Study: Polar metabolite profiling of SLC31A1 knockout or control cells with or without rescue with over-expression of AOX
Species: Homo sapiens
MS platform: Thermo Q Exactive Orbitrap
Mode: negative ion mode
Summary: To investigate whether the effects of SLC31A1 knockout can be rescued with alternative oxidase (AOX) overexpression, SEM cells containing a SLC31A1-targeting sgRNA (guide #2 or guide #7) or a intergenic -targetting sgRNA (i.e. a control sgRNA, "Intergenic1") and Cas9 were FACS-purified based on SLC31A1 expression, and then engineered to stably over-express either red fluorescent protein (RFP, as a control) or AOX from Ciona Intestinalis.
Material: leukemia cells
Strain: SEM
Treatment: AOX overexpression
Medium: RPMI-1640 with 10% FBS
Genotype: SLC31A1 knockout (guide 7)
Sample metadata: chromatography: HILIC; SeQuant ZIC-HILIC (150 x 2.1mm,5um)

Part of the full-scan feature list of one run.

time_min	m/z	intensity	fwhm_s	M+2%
2.36	178.984	3.6e5	12	-
2.36	182.987	3.1e5	15	-
2.36	157.087	1.5e5	41	-
2.36	135.014	1.1e5	16	-
2.36	135.046	7.5e4	8	-
2.39	381.982	6.3e5	17	-
2.39	123.010	1.6e5	6	-
2.39	201.113	7.7e4	14	-
2.39	232.024	7.2e4	5	-
2.41	364.990	1.8e5	6	-
2.41	179.000	3.7e5	8	-
2.41	179.056	2.5e5	8	-
2.41	259.034	1.0e5	17	-
2.41	99.020	8.7e4	14	-
2.41	142.999	7.9e4	10	-
2.44	93.035	2.4e5	41	-
2.44	151.001	1.8e5	17	-
2.44	413.943	1.4e5	17	-
2.44	185.082	1.2e5	27	-
2.44	137.061	8.4e4	16	-
2.44	194.006	7.6e4	8	-
2.46	147.057	5.5e5	33	-
2.46	133.995	4.0e5	69	-
2.46	128.009	2.7e5	15	-
2.46	483.023	1.8e5	18	-
2.46	135.051	1.6e5	5	-
2.46	150.998	1.2e5	27	-
2.46	171.066	9.3e4	48	-
2.46	126.905	8.5e4	15	-
2.46	168.013	8.3e4	17	-
2.46	429.023	8.1e4	14	-
2.46	116.014	8.0e4	11	-
2.46	122.044	7.5e4	23	-
2.46	200.002	7.3e4	12	-
2.49	126.012	8.5e5	15	-
2.49	261.937	7.6e5	15	-
2.49	178.984	4.4e5	8	-
2.49	148.988	3.8e5	9	-
2.49	192.067	3.1e5	17	-
2.49	209.009	2.8e5	12	-
2.49	139.023	1.9e5	62	-
2.49	310.003	1.7e5	20	-
2.49	148.946	1.7e5	16	-
2.49	243.180	1.3e5	4	-
2.49	121.999	1.1e5	24	-
2.49	163.052	1.0e5	9	-
2.49	411.038	8.5e4	8	-
2.49	458.057	8.0e4	5	-
2.51	166.985	2.0e5	63	-
2.51	112.988	1.8e5	27	-
2.51	135.971	1.1e5	5	-
2.51	365.065	1.1e5	21	-
2.51	183.103	7.7e4	27	-
2.51	147.987	7.6e4	20	-
2.51	187.098	7.5e4	21	-
2.51	241.119	7.4e4	11	-
2.54	136.994	1.1e6	50	-
2.54	149.042	1.7e5	12	-
2.54	129.031	1.2e5	32	-
2.54	223.980	1.2e5	35	-
2.54	88.988	1.1e5	30	-
2.54	163.985	1.1e5	36	-
2.54	442.933	1.0e5	30	-
2.54	500.921	7.7e4	15	-
2.54	126.020	7.6e4	11	-
2.56	91.022	6.7e5	134	-
2.56	364.061	5.9e5	26	-
2.56	178.999	3.9e5	15	-
2.56	148.999	3.7e5	15	-
2.56	151.040	1.2e5	35	-
2.56	469.956	1.1e5	15	-
2.56	147.067	1.1e5	14	-
2.56	145.051	1.1e5	15	-
2.56	294.982	7.2e4	5	-
2.59	115.040	2.1e5	41	-
2.59	818.560	9.6e4	14	-
2.59	159.066	9.2e4	12	-
2.59	185.155	8.0e4	15	-
2.59	211.025	7.8e4	14	-
2.62	179.000	4.5e5	15	-
2.62	149.000	4.2e5	23	-
2.62	193.017	1.1e5	8	-
2.62	100.986	9.4e4	17	-
2.62	114.020	7.9e4	17	-
2.62	484.927	7.6e4	9	-
2.62	159.103	7.3e4	18	-
2.64	83.014	7.0e5	42	-
2.64	468.953	5.0e5	28	-
2.64	177.031	1.8e5	39	-
2.64	178.929	1.7e5	11	-
2.64	130.931	1.6e5	20	-
2.64	131.071	1.1e5	14	-
2.64	196.007	1.0e5	21	-
2.64	886.560	9.0e4	12	-
2.67	194.011	1.3e6	90	-
2.67	148.988	4.0e5	9	-
2.67	135.002	2.4e5	64	-
2.67	148.946	1.8e5	14	-
2.67	163.052	9.8e4	6	-
2.67	742.542	9.7e4	9	-
2.67	127.077	8.4e4	38	-
2.69	407.002	2.9e5	27	-
2.69	180.996	2.8e5	63	-
2.69	117.020	2.4e5	5	-
2.69	382.006	1.2e5	9	-
2.69	130.059	1.0e5	14	-
2.69	297.026	9.6e4	13	-
2.69	122.033	9.6e4	9	-
2.69	137.998	9.6e4	17	-
2.69	244.986	8.4e4	13	-
2.69	279.992	8.1e4	14	-
2.69	399.944	8.1e4	15	-
2.69	668.970	7.3e4	15	-
2.71	335.018	1.5e5	15	-
2.72	101.061	4.9e5	29	-
2.72	425.996	1.5e5	12	-
2.72	144.030	1.5e5	30	-
2.72	130.017	1.3e5	56	-
2.72	381.013	1.3e5	9	-
2.72	224.987	1.2e5	36	-
2.72	178.051	8.9e4	17	-
2.72	132.930	7.9e4	8	-
2.72	408.980	7.2e4	12	-
2.74	339.030	2.0e5	20	-
2.74	121.030	1.2e6	11	-
2.74	178.984	4.9e5	27	-
2.74	149.994	4.3e5	67	-
2.74	533.992	2.8e5	15	11
2.74	123.056	1.9e5	26	-
2.74	149.043	1.7e5	15	-
2.74	415.008	1.3e5	21	-
2.74	425.004	1.1e5	6	-
2.74	146.025	1.1e5	47	-
2.74	222.015	9.9e4	5	-
2.74	368.968	9.6e4	8	-
2.74	870.594	9.1e4	6	-
2.74	106.996	8.8e4	9	-
2.74	142.999	8.3e4	20	-
2.76	397.948	4.2e5	24	-
2.76	364.989	1.4e5	25	-
2.76	347.035	9.6e4	12	-
2.77	224.978	6.7e5	54	-
2.77	242.013	4.3e5	15	-
2.77	353.050	3.5e5	15	-
2.77	179.056	2.5e5	11	-
2.77	174.997	1.8e5	53	-
2.77	84.009	1.5e5	18	-
2.77	130.051	1.5e5	90	-
2.77	334.018	1.5e5	17	-
2.77	265.029	1.3e5	10	-
2.77	399.058	1.2e5	10	-
2.77	491.884	1.1e5	24	-
2.77	141.019	8.3e4	9	-
2.77	521.993	8.0e4	18	-
2.77	159.066	7.9e4	8	-
2.79	100.040	2.5e5	33	-
2.79	137.024	2.2e5	53	-
2.79	143.072	1.3e5	36	-
2.79	89.027	1.3e5	20	-
2.79	492.877	1.0e5	27	-
2.79	187.098	1.0e5	15	-
2.79	158.127	7.8e4	12	-
2.82	190.055	3.6e5	23	-
2.82	173.018	1.3e5	45	-
2.82	151.001	1.1e5	8	-
2.82	149.005	9.6e4	8	-
2.82	142.051	8.2e4	6	-
2.82	117.046	7.7e4	6	-
2.84	223.986	1.3e6	51	-
2.84	366.971	5.5e5	27	-
2.84	490.881	5.5e5	27	-
2.84	149.000	3.9e5	30	-
2.84	165.997	3.2e5	66	-
2.84	121.983	2.7e5	59	-
2.84	547.963	2.2e5	15	-
2.84	149.991	2.2e5	63	-
2.84	178.929	1.7e5	26	-
2.84	148.946	1.6e5	33	-
2.84	166.015	1.3e5	9	-
2.84	563.020	1.1e5	15	-
2.84	209.003	7.4e4	11	-
2.84	194.007	7.3e4	11	-
2.84	185.082	7.1e4	11	-
2.87	290.979	4.1e5	30	-
2.87	116.035	1.6e5	23	-
2.87	186.114	1.5e5	9	-
2.87	219.041	9.9e4	12	-
2.87	480.891	9.4e4	17	-
2.89	319.970	1.5e6	25	11
2.89	411.964	9.5e5	22	-
2.89	209.057	1.4e5	21	-
2.89	111.020	1.2e5	11	-
2.89	287.041	1.0e5	15	-
2.89	120.994	8.8e4	6	-
2.89	213.982	8.8e4	6	-
2.89	112.040	8.1e4	6	-
2.92	113.024	6.1e5	41	-
2.92	179.992	4.5e5	66	-
2.92	180.999	2.0e5	6	-
2.92	135.945	1.2e5	15	-
2.92	106.996	1.1e5	8	-
2.94	461.908	4.2e5	28	-
2.94	392.987	2.4e5	28	-
2.94	256.046	1.6e5	21	-
2.94	167.994	1.2e6	19	-
2.94	195.004	7.4e5	73	-
2.94	412.956	5.2e5	25	-
2.94	378.989	4.6e5	24	-
2.94	179.001	4.2e5	12	-
2.94	178.985	3.9e5	21	-
2.94	257.030	3.8e5	21	-
2.94	383.966	2.5e5	21	-
2.94	179.056	2.4e5	13	-
2.94	186.005	1.8e5	19	-
2.94	213.041	1.4e5	12	-
2.94	238.072	9.9e4	9	-
2.94	114.056	8.9e4	11	-
2.94	307.961	7.2e4	6	-
2.97	165.992	3.5e5	66	-
2.97	151.998	3.1e5	63	-
2.97	136.040	1.5e5	14	-
2.97	73.029	1.4e5	12	-
2.97	125.024	1.0e5	14	-
2.97	287.997	9.7e4	23	-
2.97	236.003	9.2e4	4	-
2.97	96.009	9.2e4	9	-
2.99	383.970	1.3e5	9	-
2.99	382.973	3.9e5	27	-
2.99	149.002	3.0e5	6	-
2.99	184.952	2.4e5	9	-
2.99	151.001	1.6e5	19	-
2.99	153.988	1.6e5	13	-
2.99	404.930	1.5e5	13	-
2.99	672.911	1.3e5	12	-
3.02	124.991	1.3e6	18	-
3.02	166.999	5.3e5	21	-
3.02	260.923	4.4e5	23	-
3.02	171.030	2.8e5	15	-
3.02	106.996	2.4e5	6	-
3.02	171.013	2.0e5	16	-
3.02	462.901	1.9e5	25	-
3.02	224.987	1.4e5	4	-
3.02	84.009	1.0e5	6	-
3.02	337.980	8.3e4	14	-
3.04	168.966	3.8e5	25	-
3.04	118.030	2.8e5	12	-
3.04	269.031	2.0e5	19	-
3.04	552.935	1.9e5	13	-
3.04	215.056	1.9e5	10	-
3.04	276.981	1.5e5	9	-
3.04	144.959	1.5e5	6	-
3.04	185.112	1.5e5	14	-
3.04	877.873	1.4e5	12	-
3.04	230.994	9.7e4	10	-
3.06	396.999	8.8e5	25	-
3.07	135.030	1.3e6	18	-
3.07	117.019	1.0e6	16	-
3.07	151.964	8.3e5	28	-
3.07	161.009	6.1e5	15	-
3.07	153.007	5.9e5	22	-
3.07	179.000	4.1e5	13	-
3.07	448.920	3.3e5	18	-
3.07	184.969	2.5e5	9	-
3.07	148.024	2.4e5	67	-
3.07	137.036	2.3e5	63	-
3.07	96.977	1.6e5	6	-
3.07	194.007	1.5e5	10	-
3.07	888.857	1.2e5	6	-
3.07	185.028	1.2e5	13	-
3.07	164.036	9.8e4	13	-
3.09	426.891	5.6e5	9	-
3.09	428.874	1.1e5	12	-
3.09	152.971	1.2e6	36	-
3.09	89.024	1.1e6	24	-
3.09	367.971	5.7e5	31	-
3.09	178.985	3.4e5	18	-
3.09	87.045	3.3e5	16	-
3.09	216.933	3.2e5	28	-
3.09	275.987	2.5e5	13	-
3.09	149.042	1.8e5	18	-
3.09	127.968	1.7e5	13	-
3.09	221.022	1.3e5	6	-
3.09	108.975	9.9e4	7	-
3.09	297.048	9.3e4	4	-
3.09	291.983	7.1e4	23	-
3.12	136.994	1.2e6	31	-
3.12	150.986	5.8e5	28	-
3.12	184.953	3.6e5	13	-
3.12	169.014	3.3e5	16	-
3.12	71.014	3.2e5	18	-
3.12	157.962	2.3e5	7	-
3.12	263.955	1.5e5	4	-
3.12	144.030	1.3e5	6	-
3.12	325.020	1.3e5	16	-
3.14	427.170	2.4e5	16	-
3.14	854.889	1.5e6	15	39
3.14	426.968	8.8e5	19	-
3.14	426.976	3.4e5	16	-
3.14	106.995	2.2e5	9	-
3.14	127.976	1.9e5	15	-
3.14	113.960	1.6e5	13	-
3.14	177.997	1.6e5	21	-
3.14	135.945	1.2e5	7	-
3.14	184.894	1.2e5	6	-
3.14	229.036	9.4e4	7	-
3.17	340.954	1.1e6	29	-
3.17	128.035	6.1e5	147	-
3.17	322.981	3.8e5	16	-
3.17	152.983	3.3e5	9	-
3.17	106.736	2.9e5	19	-
3.17	886.859	2.8e5	15	-
3.17	295.964	1.8e5	16	-
3.17	293.953	1.8e5	12	-
3.17	228.052	1.5e5	7	-
3.17	398.002	1.4e5	19	-
3.19	430.930	8.5e5	25	-
3.19	261.959	7.7e5	26	-
3.19	308.960	1.7e5	13	-
3.19	138.968	8.8e5	18	-
3.19	114.968	5.7e5	25	-
3.19	155.976	3.4e5	19	-
3.19	153.039	1.5e5	13	-
3.22	136.004	5.8e5	18	-
3.22	113.024	5.1e5	7	-
3.22	155.963	4.5e5	22	-
3.22	184.970	3.8e5	12	-
3.22	844.898	3.0e5	7	-
3.22	426.702	2.7e5	17	-
3.22	335.947	2.3e5	12	-
3.22	299.041	1.9e5	7	-
3.22	191.020	1.7e5	10	-
3.23	520.964	6.9e5	19	-
3.23	431.934	1.4e5	18	-
3.23	243.989	1.3e5	6	-
3.24	274.984	1.4e6	30	-
3.24	139.963	5.4e5	19	-
3.24	133.051	3.0e5	18	-
3.24	161.036	2.8e5	10	-
3.24	231.955	2.7e5	16	-
3.26	220.019	1.3e6	28	-
3.26	167.989	8.8e5	37	-
3.26	153.988	6.2e5	10	-
3.26	190.970	4.7e5	18	-
3.26	619.961	2.5e5	7	-
3.26	126.990	2.5e5	13	-
3.29	123.999	1.5e6	7	-
3.29	823.917	1.4e6	12	-
3.29	257.871	9.7e5	7	-
3.29	120.009	5.2e5	70	-
3.29	87.009	4.3e5	12	-
3.31	106.996	1.5e6	7	-
3.31	73.029	8.6e5	10	-
3.31	812.924	5.6e5	7	-
3.31	87.996	5.0e5	9	-
3.31	416.947	3.4e5	9	-
3.31	290.957	3.2e5	14	-
3.33	277.992	9.5e5	6	-
3.33	395.166	7.3e5	9	-
3.34	153.067	8.7e5	7	-
3.36	257.866	1.1e6	6	-
3.36	176.984	6.3e5	6	-
3.36	275.013	5.7e5	6	-
3.39	384.944	4.8e5	16	-
3.41	394.897	1.5e6	9	-
3.41	243.989	5.8e5	12	-
3.41	824.913	1.5e6	10	-
3.41	230.947	9.8e5	30	-
3.41	173.007	7.5e5	7	-
3.41	302.966	7.3e5	6	-
3.41	305.979	6.1e5	6	-
3.41	206.990	6.1e5	6	-
3.44	201.002	1.5e6	6	-
3.44	170.958	1.5e6	34	-
3.44	111.994	1.4e6	9	-
3.44	294.961	1.4e6	41	-
3.44	139.023	9.0e5	6	-
3.44	80.965	7.6e5	7	-
3.44	151.994	5.5e5	15	-
3.46	112.987	1.2e6	16	-
3.46	198.014	1.2e6	7	-
3.46	185.961	1.1e6	19	-
3.46	235.978	8.7e5	12	-
3.46	228.997	5.5e5	9	-
3.48	258.019	1.4e6	9	-
3.48	416.947	5.6e5	4	-
3.48	260.013	5.4e5	12	-
3.49	154.995	1.5e6	27	-
3.49	293.968	1.4e6	49	-
3.49	128.964	1.2e6	33	-
3.49	87.996	1.0e6	10	-
3.49	200.983	7.3e5	7	-
3.49	199.991	7.1e5	10	-
3.49	263.973	5.6e5	7	-
3.51	258.026	1.2e6	10	-
3.51	123.056	8.3e5	18	-
3.54	153.988	1.5e6	13	-
3.54	215.988	9.3e5	9	-
3.54	302.015	7.2e5	13	-
3.56	138.942	7.1e5	10	-
3.58	146.007	1.2e6	12	-
